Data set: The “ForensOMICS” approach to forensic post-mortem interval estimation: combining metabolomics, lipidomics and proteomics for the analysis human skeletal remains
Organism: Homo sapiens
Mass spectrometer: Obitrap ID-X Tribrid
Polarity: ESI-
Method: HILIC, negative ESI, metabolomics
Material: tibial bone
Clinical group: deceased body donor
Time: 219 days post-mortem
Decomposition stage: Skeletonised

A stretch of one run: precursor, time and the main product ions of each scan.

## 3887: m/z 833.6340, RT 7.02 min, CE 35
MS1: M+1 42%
787.6288 | 999
787.4480 | 68
596.7300 | 70
548.4770 | 244
538.5372 | 72
530.4673 | 212
363.0534 | 65
197.1385 | 59
186.1240 | 83
130.0869 | 60

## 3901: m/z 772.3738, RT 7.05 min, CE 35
726.6010 | 167
726.4787 | 638
594.3810 | 999
489.3210 | 93
462.2842 | 831
425.3441 | 86
374.9796 | 86
158.9745 | 310
115.9199 | 212
100.9330 | 270

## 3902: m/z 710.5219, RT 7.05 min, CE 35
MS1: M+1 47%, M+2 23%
674.6041 | 81
674.5500 | 999
647.8292 | 75
459.1872 | 65
448.3191 | 314
430.3089 | 72
283.9840 | 60
222.0889 | 458
180.0782 | 491
138.0674 | 232

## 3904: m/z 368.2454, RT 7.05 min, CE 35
352.7188 | 203
324.0919 | 999
296.0972 | 699
268.0648 | 241
224.0762 | 579
199.0444 | 373
183.0502 | 243
123.8797 | 184
75.0871 | 170

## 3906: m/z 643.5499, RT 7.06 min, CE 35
597.3708 | 999
507.3184 | 631
465.2711 | 856
464.2721 | 287
463.2753 | 292
415.8779 | 227
358.9698 | 238
265.2559 | 236
138.8997 | 212

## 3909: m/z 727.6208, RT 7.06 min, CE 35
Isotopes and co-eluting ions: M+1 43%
727.6262 | 221
447.3856 | 999
446.3778 | 603
432.3617 | 73
320.6679 | 68
303.3179 | 67
158.9758 | 96
150.0685 | 119
112.9858 | 208
100.9334 | 104

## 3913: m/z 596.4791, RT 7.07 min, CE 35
517.9636 | 898
464.2729 | 985
325.0895 | 794
314.0147 | 999
174.8170 | 821
115.8737 | 840
82.0174 | 804

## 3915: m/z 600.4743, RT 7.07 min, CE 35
600.4734 | 361
564.4952 | 250
554.5138 | 978
554.3687 | 249
554.3237 | 177
480.2953 | 172
464.2756 | 177
342.2997 | 999
294.2789 | 155
163.0760 | 137

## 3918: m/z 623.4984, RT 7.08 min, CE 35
483.3360 | 880
303.7955 | 999
299.8614 | 927
253.1004 | 752
243.9419 | 711
231.8582 | 786
210.1034 | 712
86.1082 | 696

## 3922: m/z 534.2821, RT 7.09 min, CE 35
498.3079 | 999
475.2720 | 965
432.8473 | 866
415.7830 | 924
324.7999 | 870
212.8830 | 908
124.9752 | 849
79.9959 | 975

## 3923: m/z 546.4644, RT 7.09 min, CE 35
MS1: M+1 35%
500.3066 | 999
170.1823 | 373
152.8059 | 384
136.8228 | 411

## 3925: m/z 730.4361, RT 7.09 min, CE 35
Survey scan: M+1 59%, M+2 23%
685.4382 | 999
595.3878 | 595
594.3828 | 105
553.3410 | 773
552.3381 | 270
463.2900 | 811
462.2880 | 427
375.2394 | 87
158.9756 | 164
100.9333 | 106

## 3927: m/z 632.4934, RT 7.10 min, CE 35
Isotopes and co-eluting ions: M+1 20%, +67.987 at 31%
632.4955 | 999
600.2427 | 201
586.4844 | 857
349.6559 | 223
317.2265 | 211
218.8215 | 201
199.9123 | 189
160.1196 | 196
152.8996 | 202
94.0121 | 185

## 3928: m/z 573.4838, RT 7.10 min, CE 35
379.7972 | 840
351.9496 | 919
295.7270 | 761
275.7628 | 818
270.8602 | 772
230.0088 | 829
177.9917 | 776
165.1052 | 798
164.9265 | 999

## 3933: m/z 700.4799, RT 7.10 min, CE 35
700.4879 | 442
654.4413 | 797
552.2475 | 375
522.3461 | 999
501.7363 | 375
474.9320 | 391
462.2857 | 741
300.8239 | 420
158.9755 | 430
100.9333 | 459

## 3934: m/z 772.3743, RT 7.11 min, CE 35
726.5938 | 95
726.4781 | 640
594.3812 | 999
529.9560 | 57
462.2845 | 769
375.2373 | 81
282.9571 | 48
158.9746 | 264
115.9199 | 126
100.9329 | 259

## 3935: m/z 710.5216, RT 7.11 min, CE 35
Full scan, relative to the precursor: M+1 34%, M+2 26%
674.5508 | 999
594.0185 | 116
448.3195 | 379
315.6899 | 114
222.0889 | 288
180.0781 | 565
139.0070 | 113
138.0672 | 185
119.9352 | 121
112.9851 | 111

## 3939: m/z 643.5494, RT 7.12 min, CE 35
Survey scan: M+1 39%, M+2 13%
607.1939 | 278
597.3686 | 999
507.3189 | 997
506.3216 | 464
465.2724 | 979
136.0303 | 239
78.9566 | 220

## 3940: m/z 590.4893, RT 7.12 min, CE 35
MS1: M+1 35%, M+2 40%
590.4913 | 999
483.1469 | 719
472.3970 | 692
409.0070 | 731
379.7043 | 805
199.9502 | 810
184.2371 | 632
136.9482 | 626
120.8361 | 661
92.9819 | 644

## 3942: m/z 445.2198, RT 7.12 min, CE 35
112.9849 | 999
104.9535 | 61
92.1222 | 42
73.1049 | 40
68.9952 | 340

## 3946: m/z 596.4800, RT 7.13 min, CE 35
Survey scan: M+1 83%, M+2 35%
520.4539 | 866
446.9793 | 864
415.3648 | 928
360.2465 | 898
225.7641 | 999
173.1318 | 761
156.2023 | 858

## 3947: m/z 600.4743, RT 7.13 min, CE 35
554.5131 | 919
554.3698 | 118
508.3259 | 120
480.2961 | 135
464.2733 | 101
463.2738 | 102
342.2999 | 999
310.2733 | 212
294.2788 | 162
84.0450 | 135

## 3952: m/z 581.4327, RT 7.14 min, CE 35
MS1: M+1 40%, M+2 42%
581.4302 | 999
540.5314 | 180
434.4061 | 197
409.7000 | 210
145.8224 | 188
141.1343 | 162
82.9469 | 189
75.9120 | 154

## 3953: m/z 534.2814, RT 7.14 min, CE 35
527.2090 | 999
198.0710 | 886
86.1031 | 849

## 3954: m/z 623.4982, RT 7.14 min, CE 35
568.2838 | 730
487.1413 | 999
416.3945 | 675
372.9565 | 711
324.7648 | 737
263.9789 | 697
84.1031 | 690

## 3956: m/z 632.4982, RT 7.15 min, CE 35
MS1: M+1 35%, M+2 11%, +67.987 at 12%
632.4987 | 999
586.4919 | 417
462.8552 | 44
361.2768 | 51
256.2079 | 49
128.0819 | 50
99.0528 | 48

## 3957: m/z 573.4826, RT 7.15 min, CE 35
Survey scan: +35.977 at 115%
525.1971 | 86
325.2943 | 83
213.3891 | 90
176.2955 | 94
173.4071 | 999
171.2407 | 87
120.8849 | 86

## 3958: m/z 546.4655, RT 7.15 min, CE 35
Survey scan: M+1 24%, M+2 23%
500.3065 | 739
482.2954 | 999
399.9493 | 464
321.1906 | 452
310.2651 | 421
212.8684 | 463
203.1228 | 489
196.1143 | 478
137.8399 | 467
105.0806 | 482

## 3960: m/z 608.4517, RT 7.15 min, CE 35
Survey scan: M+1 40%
562.2332 | 999
504.9197 | 833
362.4254 | 749
204.0119 | 718
200.0426 | 724
182.8073 | 734

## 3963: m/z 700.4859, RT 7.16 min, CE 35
682.7638 | 301
654.4429 | 628
522.3467 | 999
479.0217 | 254
462.2870 | 371
375.2395 | 292
352.3990 | 255
199.1287 | 253
112.9858 | 762

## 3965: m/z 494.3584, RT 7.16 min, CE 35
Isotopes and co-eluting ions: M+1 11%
448.1442 | 999
316.0482 | 720
225.9987 | 570
204.8648 | 373
158.9743 | 295
112.9397 | 360
100.9914 | 296

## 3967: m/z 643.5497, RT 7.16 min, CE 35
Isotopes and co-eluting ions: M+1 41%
609.6059 | 161
597.3693 | 999
572.4188 | 155
507.3196 | 463
465.2706 | 584
464.2723 | 165
463.2710 | 233
394.7911 | 156
338.0970 | 153
96.9595 | 267

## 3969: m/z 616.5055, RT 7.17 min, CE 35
570.3445 | 666
554.3135 | 93
552.3363 | 38
480.2950 | 999
462.2842 | 106
375.2370 | 146

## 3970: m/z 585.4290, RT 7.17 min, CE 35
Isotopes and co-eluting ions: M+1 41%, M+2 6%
585.4288 | 999
567.4181 | 23
505.7056 | 12
446.9361 | 14
442.0876 | 13
402.8091 | 12
333.2414 | 12
202.1031 | 12
139.0063 | 33
136.1490 | 12

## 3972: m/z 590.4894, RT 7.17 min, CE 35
590.4902 | 999
408.2372 | 419
311.2116 | 318
308.3546 | 344
174.0134 | 305
134.0897 | 333

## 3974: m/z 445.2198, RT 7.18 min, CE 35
400.7193 | 49
358.3990 | 51
341.7410 | 52
240.9275 | 88
112.9849 | 999
104.9532 | 100
101.1207 | 56
92.8816 | 59
70.0293 | 48
68.9952 | 404

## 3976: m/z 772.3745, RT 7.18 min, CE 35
726.6017 | 140
726.4778 | 710
684.7837 | 70
594.3807 | 999
462.2843 | 660
375.2363 | 85
279.2314 | 71
158.9744 | 351
115.9199 | 134
100.9329 | 293

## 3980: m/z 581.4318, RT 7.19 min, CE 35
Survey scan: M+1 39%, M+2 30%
537.2112 | 226
447.1594 | 142
405.1115 | 136
378.9172 | 201
315.0610 | 358
310.9300 | 316
310.8680 | 127
242.9420 | 485
174.9552 | 999
111.0846 | 117

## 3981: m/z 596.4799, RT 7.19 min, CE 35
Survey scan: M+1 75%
474.1075 | 910
464.2328 | 999
454.7068 | 973
264.1765 | 891
223.2138 | 875
206.2374 | 910
167.0474 | 968

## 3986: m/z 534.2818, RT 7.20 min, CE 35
338.3701 | 914
229.2197 | 963
197.9356 | 999
170.9981 | 906
134.8816 | 896
95.1182 | 948

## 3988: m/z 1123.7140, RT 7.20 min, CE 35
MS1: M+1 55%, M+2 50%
1087.7373 | 999
1043.7117 | 621
650.9742 | 142
613.2555 | 130
493.4927 | 125
418.2090 | 204
218.2400 | 121
185.1855 | 119
165.0720 | 100
138.9133 | 105

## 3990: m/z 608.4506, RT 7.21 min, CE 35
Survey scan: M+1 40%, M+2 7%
571.9135 | 564
562.5204 | 999
545.4926 | 693
456.4570 | 583
281.1830 | 499
216.2436 | 562
156.8656 | 505
102.0469 | 503
96.8826 | 578
92.9648 | 494

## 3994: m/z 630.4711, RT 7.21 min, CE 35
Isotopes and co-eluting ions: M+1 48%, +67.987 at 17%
598.1725 | 413
584.5214 | 999
584.4082 | 398
495.8564 | 403
466.9819 | 393
245.0468 | 400
207.2328 | 371
206.9820 | 400
84.0086 | 860
77.9250 | 387

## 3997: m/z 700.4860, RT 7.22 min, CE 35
654.4454 | 559
642.2133 | 520
564.4688 | 865
522.3440 | 839
112.9857 | 999
100.9334 | 405

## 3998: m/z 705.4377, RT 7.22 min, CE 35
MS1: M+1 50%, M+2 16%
592.9675 | 108
588.8403 | 116
257.0677 | 95
255.2328 | 108
242.8706 | 102
230.1370 | 101
205.8574 | 103
158.9757 | 999
115.9209 | 380
100.9336 | 859

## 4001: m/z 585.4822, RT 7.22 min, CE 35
567.4181 | 999
546.8456 | 276
523.3696 | 271
458.7615 | 267
347.1873 | 220
139.0061 | 909
88.8727 | 242

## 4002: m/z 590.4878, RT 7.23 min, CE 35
590.4884 | 999
509.2073 | 580
411.3507 | 488
343.8252 | 513
324.9875 | 572
317.0287 | 491
172.7944 | 548
151.1755 | 525
137.8520 | 489
112.9849 | 582

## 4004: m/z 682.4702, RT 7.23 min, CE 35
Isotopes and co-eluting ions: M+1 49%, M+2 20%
525.8729 | 181
492.7002 | 182
340.7568 | 195
170.1372 | 173
158.9744 | 955
146.0291 | 185
137.0829 | 199
115.9200 | 320
112.9847 | 338
100.9328 | 999

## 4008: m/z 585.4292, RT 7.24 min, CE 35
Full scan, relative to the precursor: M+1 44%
585.4288 | 999
567.4202 | 11
559.2123 | 7
549.4099 | 9
449.8144 | 7
420.3965 | 8
192.9921 | 8
189.2209 | 7
139.0060 | 10

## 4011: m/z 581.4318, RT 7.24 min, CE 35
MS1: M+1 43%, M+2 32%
581.4317 | 999
535.2913 | 27
315.7330 | 27
213.9608 | 28
104.9532 | 28

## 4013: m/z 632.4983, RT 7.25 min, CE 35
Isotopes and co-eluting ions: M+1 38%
632.4985 | 999
586.4899 | 553
567.8236 | 128
564.4670 | 603
496.4797 | 541
306.1884 | 132
256.2348 | 292
255.2316 | 273
180.1844 | 138
114.9462 | 132

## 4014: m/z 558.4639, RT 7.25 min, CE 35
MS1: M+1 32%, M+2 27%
558.4598 | 999
520.2231 | 861
451.4620 | 844
355.8521 | 779
89.0191 | 704

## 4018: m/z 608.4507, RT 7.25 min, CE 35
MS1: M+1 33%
562.5175 | 999
545.4932 | 292
467.2561 | 220
391.2305 | 221
338.7336 | 212
338.1690 | 296
337.1646 | 290
295.2266 | 468
237.2658 | 215
103.9228 | 219

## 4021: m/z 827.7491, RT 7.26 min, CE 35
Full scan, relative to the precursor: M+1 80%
552.5399 | 53
495.4763 | 999
400.0915 | 43
261.3041 | 41
255.2314 | 381
227.2004 | 207
225.1594 | 37
186.1125 | 42
162.9530 | 36
158.9745 | 58

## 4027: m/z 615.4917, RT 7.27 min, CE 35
569.5326 | 999
357.3190 | 352
356.3149 | 257
343.3031 | 650
342.2997 | 460
311.2776 | 182
310.2731 | 111
239.2369 | 130
96.9595 | 152
84.0451 | 173

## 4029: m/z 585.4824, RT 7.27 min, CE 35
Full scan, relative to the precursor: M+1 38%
456.1204 | 521
145.1106 | 399
139.0061 | 999
110.0385 | 475
78.0098 | 389

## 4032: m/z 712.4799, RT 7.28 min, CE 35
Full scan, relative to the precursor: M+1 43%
350.3091 | 124
304.9146 | 155
158.9757 | 863
115.9208 | 515
100.9337 | 999
100.1057 | 129
95.8647 | 146

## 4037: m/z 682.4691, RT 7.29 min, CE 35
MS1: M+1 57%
635.1378 | 80
530.0775 | 80
484.7363 | 92
381.1029 | 85
200.0141 | 76
192.9074 | 94
158.9743 | 999
115.9198 | 487
112.9852 | 186
100.9328 | 833

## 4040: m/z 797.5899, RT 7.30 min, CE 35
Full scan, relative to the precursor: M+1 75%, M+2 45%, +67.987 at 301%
754.5801 | 999
592.5307 | 77
574.5165 | 160
538.7378 | 36
478.5047 | 30
374.6971 | 35
339.2747 | 31
299.2569 | 33

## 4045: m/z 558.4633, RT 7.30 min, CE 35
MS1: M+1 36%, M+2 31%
208.0116 | 82
173.4052 | 999
124.6254 | 111
103.2273 | 85
91.8440 | 77
75.8398 | 92
